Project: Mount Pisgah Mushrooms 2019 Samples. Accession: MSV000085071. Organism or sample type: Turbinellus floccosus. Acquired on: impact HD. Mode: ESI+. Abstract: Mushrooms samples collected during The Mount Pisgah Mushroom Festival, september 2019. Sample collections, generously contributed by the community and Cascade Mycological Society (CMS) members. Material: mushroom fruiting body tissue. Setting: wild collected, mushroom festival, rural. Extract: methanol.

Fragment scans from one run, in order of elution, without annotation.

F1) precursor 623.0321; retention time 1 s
vs (50-100%)	540.0034 623.0315
s (15-50%)	393.9640 455.9828 475.9894 477.9847 558.0150
m (4-15%)	289.9327 331.9437 351.9507 413.9701 415.9664 457.9771 541.0067

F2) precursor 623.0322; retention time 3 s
vs (50-100%)	540.0033 623.0314
s (15-50%)	475.9895 477.9852 558.0153
m (4-15%)	331.9420 351.9518 393.9628 413.9703 415.9641 455.9826 457.9792 541.0071
w (0-4%)	289.9308

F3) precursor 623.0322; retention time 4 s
vs (50-100%)	540.0040 623.0317
s (15-50%)	393.9622 455.9842 475.9891 477.9850 558.0143
m (4-15%)	289.9324 331.9437 351.9483 413.9706 415.9637 457.9775 541.0079

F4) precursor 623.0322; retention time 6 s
vs (50-100%)	540.0034 623.0316
s (15-50%)	393.9628 475.9885 477.9847 558.0145
m (4-15%)	289.9310 331.9439 351.9512 413.9691 415.9658 455.9824 457.9789 541.0059

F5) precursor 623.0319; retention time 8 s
vs (50-100%)	540.0040 623.0317
s (15-50%)	475.9888 477.9847 558.0143
m (4-15%)	289.9300 331.9438 351.9500 393.9628 413.9697 415.9659 455.9814 457.9771 541.0053

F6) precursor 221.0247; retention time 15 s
vs (50-100%)	87.9923 104.0788 132.0776
s (15-50%)	98.9788 134.0022 161.0195
m (4-15%)	70.0328 100.9849 102.0263 105.0795 143.0105 162.0906 178.0654 178.0856

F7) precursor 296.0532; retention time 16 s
vs (50-100%)	104.0790 161.9730
s (15-50%)	86.0662 117.9793 236.9760
m (4-15%)	105.0829 116.0443 162.9746 163.9724 296.0527
w (0-4%)	71.0420 118.9837 119.9769 162.0149

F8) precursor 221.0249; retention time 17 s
vs (50-100%)	132.0767
s (15-50%)	87.9920 104.0789 134.0022 143.0101 161.0215
m (4-15%)	72.9962 84.0143 98.9789 100.9954 102.0645 115.0120 133.0808 178.0867

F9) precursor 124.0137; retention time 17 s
vs (50-100%)	78.0026 80.0189 124.0135
s (15-50%)	96.0148 109.0115
m (4-15%)	79.0098 81.0130 105.9992 121.9989
w (0-4%)	110.0192 112.0122

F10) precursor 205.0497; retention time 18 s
vs (50-100%)	84.9984 114.0284
s (15-50%)	70.0325 84.0144 86.0302 98.0312 100.0478 103.0112 158.0600
m (4-15%)	102.0271 112.0484 128.0460 144.0785 158.1054

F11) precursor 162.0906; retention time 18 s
vs (50-100%)	102.0631 162.0906
s (15-50%)	84.0138 84.9989 98.0310 103.0107
m (4-15%)	87.0151 96.0155 101.0317 102.0282 104.0143 114.0632 160.0807 160.1129

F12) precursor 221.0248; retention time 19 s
vs (50-100%)	87.9919 132.0770
s (15-50%)	84.0145 134.0022 161.0221
m (4-15%)	84.9985 100.9946 102.0619 114.0296 119.0072 132.0416 133.0813 143.0096 178.0884

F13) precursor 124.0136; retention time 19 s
vs (50-100%)	78.0029 80.0189 124.0134
s (15-50%)	96.0156
m (4-15%)	79.0081 81.0213 97.0204 106.0010 109.0127 121.9989

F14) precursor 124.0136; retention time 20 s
vs (50-100%)	78.0031 80.0190 124.0138
s (15-50%)	96.0148
m (4-15%)	79.0109
w (0-4%)	80.1111 81.0221 109.0138

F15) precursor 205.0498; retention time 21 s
vs (50-100%)	84.9980
s (15-50%)	100.0478 158.1058
m (4-15%)	84.0146 84.0502 98.0325 99.0165 126.0660 128.0461 129.0509 140.0477 144.0417 144.0781 145.0245

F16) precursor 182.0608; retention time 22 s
vs (50-100%)	91.0248 119.0229 136.0512
s (15-50%)	95.0203 107.0214 123.0182
m (4-15%)	77.0073 92.0282 103.0264 105.0171 118.0385 120.0263 137.0545 147.0200

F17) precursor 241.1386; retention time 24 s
vs (50-100%)	241.1385
m (4-15%)	84.0508 128.0820 196.0777
w (0-4%)	98.0685 126.0293 128.0452 144.0781 147.0311 164.0595 168.0807 175.0298 197.0818 213.1423

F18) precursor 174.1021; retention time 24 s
vs (50-100%)	130.0399 132.0195
s (15-50%)	104.0214 157.0530 158.0377
m (4-15%)	103.0265 131.0439 133.0222 146.0364
w (0-4%)	87.0143 115.0267 128.0247 156.0443 174.1033

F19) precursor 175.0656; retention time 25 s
vs (50-100%)	130.0399 132.0195
s (15-50%)	104.0213 158.0374
m (4-15%)	103.0263 131.0430 133.0226 157.0529
w (0-4%)	77.0070 115.0275 128.0237 140.0252 146.0372 156.0454

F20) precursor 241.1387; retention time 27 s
vs (50-100%)	241.1385
m (4-15%)	84.0507 128.0817 196.0778
w (0-4%)	98.0675 100.0833 114.0296 116.0444 124.0127 144.0785 158.0585 168.0806 197.0811 213.1418

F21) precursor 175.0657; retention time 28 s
vs (50-100%)	130.0405 132.0192
s (15-50%)	104.0220 158.0374
m (4-15%)	103.0263 131.0434 133.0229 157.0541
w (0-4%)	77.0073 105.0166 140.0278 146.0360 156.0431 159.0425

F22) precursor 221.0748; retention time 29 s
vs (50-100%)	130.0401 132.0196 158.0378
s (15-50%)	157.0538
m (4-15%)	131.0439 175.0656
w (0-4%)	103.0255 104.0222 115.0290 133.0237 146.0381 148.0527 159.0413 203.0621

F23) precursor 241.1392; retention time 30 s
vs (50-100%)	241.1389
m (4-15%)	84.0496 85.0348 123.0188 124.0142 126.0304 128.0824 138.0341 154.0271 196.0782
w (0-4%)	112.0115 180.0537 187.0532 213.1424

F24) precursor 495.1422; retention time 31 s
vs (50-100%)	120.0546 243.0821 307.1005
s (15-50%)	115.0604 116.0434 133.0731 166.0650 197.0731 198.0577 217.0999 244.0653 261.0924 289.0881 385.1164

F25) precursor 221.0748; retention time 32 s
vs (50-100%)	130.0403 132.0193 158.0378
s (15-50%)	157.0540
m (4-15%)	124.9975 131.0395 148.0535 159.0398 175.0652 203.0641
w (0-4%)	88.0847 104.0218 143.0087 156.0446

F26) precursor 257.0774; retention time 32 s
vs (50-100%)	185.0511 257.0770
s (15-50%)	106.9963 124.0138
m (4-15%)	78.9975 97.0110 105.0049 125.0101 158.0363 168.0475 186.0538
w (0-4%)	124.9743 130.0412 170.0398

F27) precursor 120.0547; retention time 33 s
vs (50-100%)	77.0076 91.0248 103.0260
s (15-50%)	95.0198 104.0288 105.0163
m (4-15%)	92.0279 93.0392 102.0186 106.0213 118.0382 120.0543
w (0-4%)	65.0060 78.0125

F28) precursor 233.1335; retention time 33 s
vs (50-100%)	84.0146 142.0256
s (15-50%)	104.0781 107.0219 130.0245 131.9846 147.0317 170.0955 187.0687 216.1046
m (4-15%)	96.0541 145.0778 169.0645 189.0808

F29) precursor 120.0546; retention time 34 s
vs (50-100%)	77.0070 103.0265
s (15-50%)	91.0247 95.0197 104.0293 105.0171 120.0539
m (4-15%)	78.0121 79.0216 92.0271 93.0419 102.0168 118.0375
w (0-4%)	93.0272

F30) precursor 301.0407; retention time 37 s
vs (50-100%)	183.0355 185.0500 229.0443
m (4-15%)	70.0324 105.0060 158.0371 167.0384 169.0020 184.0380 184.0768 186.0535 201.1046 230.0465 257.0762

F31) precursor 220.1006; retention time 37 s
vs (50-100%)	124.0499
s (15-50%)	69.9963 90.0252 95.0203 96.0519 97.9952 113.0331 130.0403 132.0194 142.0623 202.0883
m (4-15%)	85.0342 158.0377 184.0762

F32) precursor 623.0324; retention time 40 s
vs (50-100%)	540.0032 623.0306
s (15-50%)	393.9633 475.9881 477.9845 558.0139
m (4-15%)	331.9424 351.9519 413.9700 415.9652 455.9801 457.9768 541.0046
w (0-4%)	395.9607

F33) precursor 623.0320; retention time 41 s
vs (50-100%)	540.0036 623.0318
s (15-50%)	455.9821 475.9877 477.9852 558.0149
m (4-15%)	289.9294 331.9431 351.9512 393.9643 413.9696 415.9648 457.9784 541.0047

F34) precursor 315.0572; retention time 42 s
vs (50-100%)	193.0270 315.0567
s (15-50%)	225.0564 269.0470
m (4-15%)	86.0669 95.0188 104.0782 137.0002 154.0616 173.1081 181.0660 208.9944 253.0557 297.0422

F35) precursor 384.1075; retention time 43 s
vs (50-100%)	252.0577
s (15-50%)	162.0553 234.0457
m (4-15%)	136.0376 188.0371 192.0320 206.0487 253.0608
w (0-4%)	148.0380 163.0589 189.0397 235.0499 254.0616 384.1045

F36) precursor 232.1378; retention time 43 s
vs (50-100%)	84.9987
m (4-15%)	109.0016 111.0169 144.0777 173.0603 232.1380
w (0-4%)	86.0023 86.0660 105.0417 110.0038 129.0296 129.0546 130.0386 157.0789

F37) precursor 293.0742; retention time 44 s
vs (50-100%)	111.0170 143.0465
s (15-50%)	109.0011 129.0295 151.0161
m (4-15%)	123.0184 127.0137 136.9987 153.0313 155.0113 169.0282 179.0134 197.0252 211.0418

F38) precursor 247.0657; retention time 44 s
vs (50-100%)	111.0170
s (15-50%)	109.0007 129.0297 143.0462
m (4-15%)	81.0033 112.0209 123.0191 127.0130 136.9987 137.0350 151.0163 155.0116 245.0820
w (0-4%)	100.9950

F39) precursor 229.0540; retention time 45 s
vs (50-100%)	111.0171
s (15-50%)	109.0011 143.0465
m (4-15%)	81.0032 84.9981 127.0133 129.0293 136.9993 155.0107
w (0-4%)	100.9954 112.0201 123.0178 125.0341 151.0159

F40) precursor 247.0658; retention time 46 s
vs (50-100%)	111.0170
s (15-50%)	109.0011 143.0460
m (4-15%)	100.9949 112.0206 127.0130 129.0295 136.9988 137.0368 151.0165 155.0121
w (0-4%)	81.0034 153.0318 169.0277

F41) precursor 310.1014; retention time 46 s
vs (50-100%)	111.0170 143.0465
s (15-50%)	129.0295 151.0160 153.0319 197.0253 211.0420 229.0538
m (4-15%)	109.0015 155.0110 165.0326 169.0281 179.0135 227.0054

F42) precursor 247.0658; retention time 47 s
vs (50-100%)	111.0167
s (15-50%)	109.0009 143.0468
m (4-15%)	100.9957 112.0199 123.0181 127.0133 129.0295 151.0156 155.0116 169.0283
w (0-4%)	81.0028 136.9989 137.0355

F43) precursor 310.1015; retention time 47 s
vs (50-100%)	111.0169 143.0463
s (15-50%)	129.0295 151.0157 153.0317 179.0132 197.0253 211.0418 229.0537
m (4-15%)	109.0011 137.0349 155.0116 169.0277 227.0050

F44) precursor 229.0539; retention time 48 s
vs (50-100%)	111.0168
s (15-50%)	84.9982 109.0012 143.0469
m (4-15%)	81.0029 112.0199 127.0130 129.0289 136.9987 155.0107
w (0-4%)	86.0654 137.0355 144.0786 173.0586

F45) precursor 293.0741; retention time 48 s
vs (50-100%)	111.0169 143.0466
s (15-50%)	109.0011 129.0291 151.0161
m (4-15%)	100.9949 127.0132 136.9984 153.0314 155.0115 169.0282 179.0133 197.0249 211.0417

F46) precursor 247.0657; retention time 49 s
vs (50-100%)	111.0166
s (15-50%)	109.0009 143.0467
m (4-15%)	109.0366 112.0209 123.0181 127.0128 129.0287 137.0010 137.0352 141.0306 151.0166 155.0111 165.0343

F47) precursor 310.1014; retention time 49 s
vs (50-100%)	111.0170 143.0467
s (15-50%)	129.0298 151.0159 153.0318 197.0254 211.0419
m (4-15%)	109.0014 136.9989 137.0361 155.0116 169.0287 179.0137 229.0536

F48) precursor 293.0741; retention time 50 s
vs (50-100%)	111.0171 143.0467
s (15-50%)	109.0009 129.0291 151.0164
m (4-15%)	123.0177 127.0133 136.9994 153.0311 155.0102 169.0280 179.0127 197.0249 211.0417

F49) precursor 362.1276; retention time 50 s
vs (50-100%)	136.9988
s (15-50%)	194.0623
m (4-15%)	84.0141 130.0259 138.0016 168.9743 182.9906 210.0042 226.0358 282.1681 297.1154 312.1273 313.0382 314.1413

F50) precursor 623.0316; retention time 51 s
vs (50-100%)	540.0030 623.0318
s (15-50%)	393.9622 475.9886 477.9857 558.0167
m (4-15%)	331.9423 351.9503 413.9701 415.9669 455.9852 457.9770 541.0065 559.0158

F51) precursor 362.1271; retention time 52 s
vs (50-100%)	136.9993
s (15-50%)	194.0622
m (4-15%)	84.0148 86.0660 130.0253 138.0029 182.9902 185.1440 210.0036 265.1390 282.1672 312.1235 313.0400 314.1388

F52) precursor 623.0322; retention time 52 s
vs (50-100%)	540.0035 623.0315
s (15-50%)	393.9633 455.9825 475.9883 477.9855 558.0143
m (4-15%)	289.9303 331.9432 351.9501 413.9714 415.9646 541.0038
w (0-4%)	457.9780

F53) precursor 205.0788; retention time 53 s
vs (50-100%)	118.0387 146.0365
s (15-50%)	130.0399 132.0561 142.0414 143.0490 144.0569 170.0389 188.0502
m (4-15%)	91.0245 115.0276 117.0319 147.0396 159.0695

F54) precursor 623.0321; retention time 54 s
vs (50-100%)	540.0035 623.0315
s (15-50%)	475.9890 477.9845 558.0134
m (4-15%)	289.9310 331.9422 351.9499 393.9624 413.9699 415.9661 455.9824 457.9779 541.0063

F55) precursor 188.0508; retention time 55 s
vs (50-100%)	118.0388 143.0490
s (15-50%)	91.0249 115.0275 117.0315 142.0411 144.0562 146.0363
m (4-15%)	116.0326 119.0426 130.0394 155.0376 170.0385
w (0-4%)	145.0593

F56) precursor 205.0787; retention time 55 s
vs (50-100%)	118.0388 146.0365
s (15-50%)	115.0276 130.0404 132.0556 142.0413 143.0491 144.0568 170.0388
m (4-15%)	91.0250 117.0317 147.0394 159.0690 188.0516

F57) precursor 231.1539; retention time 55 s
vs (50-100%)	86.0660 130.0410
s (15-50%)	72.0490 116.0431 132.0183 157.0537 158.0383
m (4-15%)	70.0330 91.0250 93.0412 95.0208 109.0003 121.0371 137.0372

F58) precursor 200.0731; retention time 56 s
vs (50-100%)	82.0345 126.0660 154.0634
s (15-50%)	84.0511
w (0-4%)	80.0174 81.0395 83.0176 83.0396 85.0527 108.0536 127.0681 136.0529 140.0240 155.0659

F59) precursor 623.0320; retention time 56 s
vs (50-100%)	540.0037 623.0311
s (15-50%)	393.9637 455.9812 475.9900 477.9837 558.0158
m (4-15%)	289.9309 331.9431 351.9501 413.9698 415.9657 457.9804 541.0096

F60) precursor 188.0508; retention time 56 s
vs (50-100%)	118.0387 143.0485
s (15-50%)	91.0243 115.0278 117.0309 142.0406 144.0567 146.0354
m (4-15%)	116.0340 127.0270 128.0242 130.0393 155.0363 170.0389

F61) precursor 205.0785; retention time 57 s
vs (50-100%)	118.0388 146.0364
s (15-50%)	115.0272 132.0555 143.0492 144.0563
m (4-15%)	117.0326 119.0425 130.0390 132.0209 142.0415 159.0695 170.0383 188.0503

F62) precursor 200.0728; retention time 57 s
vs (50-100%)	126.0658 154.0631
s (15-50%)	82.0343 84.0508
m (4-15%)	91.0248 127.0683 182.9744
w (0-4%)	71.0170 101.0777 105.0442 109.0390 109.0564 111.0131 136.0497

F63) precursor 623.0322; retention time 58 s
vs (50-100%)	540.0042 623.0316
s (15-50%)	455.9818 475.9902 477.9846 558.0144
m (4-15%)	331.9427 351.9539 353.9481 393.9621 413.9712 415.9662 457.9797 541.0065

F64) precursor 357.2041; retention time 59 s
vs (50-100%)	86.0661 116.0444 131.0929 208.0786
s (15-50%)	84.0138 136.0370 169.1121 225.1075 227.0850 242.1339
m (4-15%)	147.0517 152.0840 201.0246 226.1037

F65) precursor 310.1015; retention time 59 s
vs (50-100%)	111.0171 129.0295 197.0252
s (15-50%)	143.0466 151.0163 153.0325 165.0327 179.0136 211.0425 215.0374
m (4-15%)	109.0013 123.0187 137.0354 183.0143

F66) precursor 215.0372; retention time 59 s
vs (50-100%)	111.0168
s (15-50%)	109.0017 129.0302
m (4-15%)	105.0432 107.0204 112.0199 118.9884 127.0137 130.0381 136.9990 145.0385 151.0152 157.0765 162.9817

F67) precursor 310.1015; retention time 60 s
vs (50-100%)	111.0170 129.0293 197.0253
s (15-50%)	143.0461 151.0161 153.0313 179.0135 215.0365
m (4-15%)	109.0023 123.0187 155.0109 165.0332 201.0260 211.0419

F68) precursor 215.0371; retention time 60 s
vs (50-100%)	111.0171
s (15-50%)	108.9997
m (4-15%)	81.0031 81.0384 84.9298 91.0252 105.0414 115.0284 125.0355 127.0121 129.0279 131.0596 145.0418 162.9825

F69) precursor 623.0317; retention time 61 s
vs (50-100%)	540.0041 623.0322
s (15-50%)	393.9626 455.9822 475.9885 477.9838 558.0157
m (4-15%)	290.9149 331.9441 351.9495 413.9706 415.9639 457.9787 541.0085

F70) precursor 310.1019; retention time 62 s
vs (50-100%)	111.0166
s (15-50%)	129.0288 143.0437 151.0171 179.0152 197.0267 211.0455 215.0384
m (4-15%)	109.0012 112.0234 136.9975 155.0122 165.0355 169.0293

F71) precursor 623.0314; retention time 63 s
vs (50-100%)	540.0034 623.0311
s (15-50%)	393.9627 455.9821 475.9903 477.9842 558.0164
m (4-15%)	289.9302 331.9442 351.9496 413.9703 415.9646 457.9775 541.0063

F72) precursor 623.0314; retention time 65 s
vs (50-100%)	540.0032 623.0320
s (15-50%)	393.9622 455.9810 475.9892 477.9857 558.0153
m (4-15%)	289.9279 331.9435 351.9515 413.9729 415.9661 457.9797 541.0057

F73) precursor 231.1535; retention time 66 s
vs (50-100%)	72.0488
s (15-50%)	93.0408 121.0405
m (4-15%)	70.0332 81.0388 86.0667 95.0546 105.0418 125.0313 129.0447 142.0563 145.0426 187.1284 229.1055

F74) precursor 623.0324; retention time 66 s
vs (50-100%)	540.0042 623.0317
s (15-50%)	393.9633 475.9877 477.9851 558.0141
m (4-15%)	289.9294 331.9432 351.9486 413.9685 415.9641 455.9816 457.9810 541.0068

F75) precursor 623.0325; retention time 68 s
vs (50-100%)	540.0038 623.0320
s (15-50%)	393.9631 455.9820 475.9890 477.9852 558.0146
m (4-15%)	331.9433 351.9517 413.9696 415.9658 457.9771 541.0077
w (0-4%)	373.9576

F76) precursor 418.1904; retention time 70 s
vs (50-100%)	136.9990 194.0622
s (15-50%)	282.1671 418.1897
m (4-15%)	138.0023 195.0648 208.0798 265.1404
w (0-4%)	112.0856 211.0904 264.1555 266.1438 283.1726 345.0992

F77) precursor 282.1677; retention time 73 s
vs (50-100%)	136.9992
s (15-50%)	194.0627 208.0777 265.1405
m (4-15%)	112.0859 138.0017 171.0160 192.0156 195.0624 266.1397 282.1693
w (0-4%)	84.0514 118.9813 164.9978

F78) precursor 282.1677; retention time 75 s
vs (50-100%)	136.9985
s (15-50%)	194.0607 208.0781
m (4-15%)	112.0859 138.0004 192.0159 265.1398 282.1707
w (0-4%)	72.0498 137.9744 163.0592 176.9914 189.0252 209.0811

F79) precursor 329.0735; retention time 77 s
vs (50-100%)	329.0735
s (15-50%)	195.0802 283.0645 311.0610
m (4-15%)	86.0667 109.0733 179.0479 211.0458 212.0492 229.0557 230.0619 247.0720 267.0662 312.0641

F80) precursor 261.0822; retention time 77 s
vs (50-100%)	137.0353 139.0511
s (15-50%)	109.0375 155.0466 179.0502
m (4-15%)	68.9644 81.0389 91.0250 95.0198 138.0384 140.0537 151.0541 157.0629 165.0312

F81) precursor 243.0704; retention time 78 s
vs (50-100%)	137.0360 139.0511
s (15-50%)	81.0386 84.9982 95.0201 109.0375 155.0486 165.0320
m (4-15%)	79.0237 105.0430 138.0382 157.0640 179.0510 187.0789

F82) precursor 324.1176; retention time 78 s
vs (50-100%)	137.0356 139.0510 179.0499 225.0588
s (15-50%)	155.0477 157.0628 165.0322 181.0648 207.0466 211.0459 229.0584 243.0701 247.0707
m (4-15%)	151.0522

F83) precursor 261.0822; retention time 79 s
vs (50-100%)	137.0353 139.0509
s (15-50%)	109.0374 155.0475 165.0327 179.0486
m (4-15%)	81.0394 83.0565 93.0411 125.0343 138.0385 147.0223 151.0518 157.0634

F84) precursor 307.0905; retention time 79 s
vs (50-100%)	137.0353 139.0511 179.0497
s (15-50%)	151.0518 155.0477 157.0634 165.0329 207.0469 225.0583
m (4-15%)	109.0372 125.0339 180.0533 181.0654 243.0699

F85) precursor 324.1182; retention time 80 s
vs (50-100%)	137.0356 139.0512 179.0496 207.0464 225.0586
s (15-50%)	155.0478 157.0632 165.0328 181.0649 211.0456 229.0584 231.0378 243.0704 247.0694

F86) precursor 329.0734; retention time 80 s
vs (50-100%)	329.0733
s (15-50%)	195.0793 211.0454 229.0578 311.0605
m (4-15%)	207.0446 212.0497 230.0613 231.0380 239.0727 247.0688 267.0699 269.0465 283.0641

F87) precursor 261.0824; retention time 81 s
vs (50-100%)	137.0351 139.0513
s (15-50%)	109.0374 125.0343 151.0523 155.0474 165.0336 179.0497
m (4-15%)	95.0201 123.0193 138.0373 141.0301 157.0624 207.0469

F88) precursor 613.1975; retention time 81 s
vs (50-100%)	225.0587 243.0702
s (15-50%)	261.0819
m (4-15%)	125.0343 139.0509 157.0633 165.0327 179.0497 181.0652 207.0470 226.0627 244.0741
w (0-4%)	229.0541 262.0858

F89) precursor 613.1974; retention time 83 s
vs (50-100%)	225.0589 243.0705
s (15-50%)	157.0638 261.0822
m (4-15%)	125.0341 139.0511 165.0332 179.0496 197.0623 207.0469 211.0421 226.0626 229.0536 244.0745

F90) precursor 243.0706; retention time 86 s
vs (50-100%)	125.0341
s (15-50%)	123.0179 157.0637
m (4-15%)	95.0196 126.0376 137.0346 139.0514 141.0312 151.0159 165.0325
w (0-4%)	79.0231 100.9941 124.0220 155.0463

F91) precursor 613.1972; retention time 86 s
vs (50-100%)	225.0586 243.0706
s (15-50%)	125.0342 157.0635 165.0331 261.0819
m (4-15%)	143.0462 167.0483 197.0618 199.0774 211.0421 226.0624 229.0534 244.0739
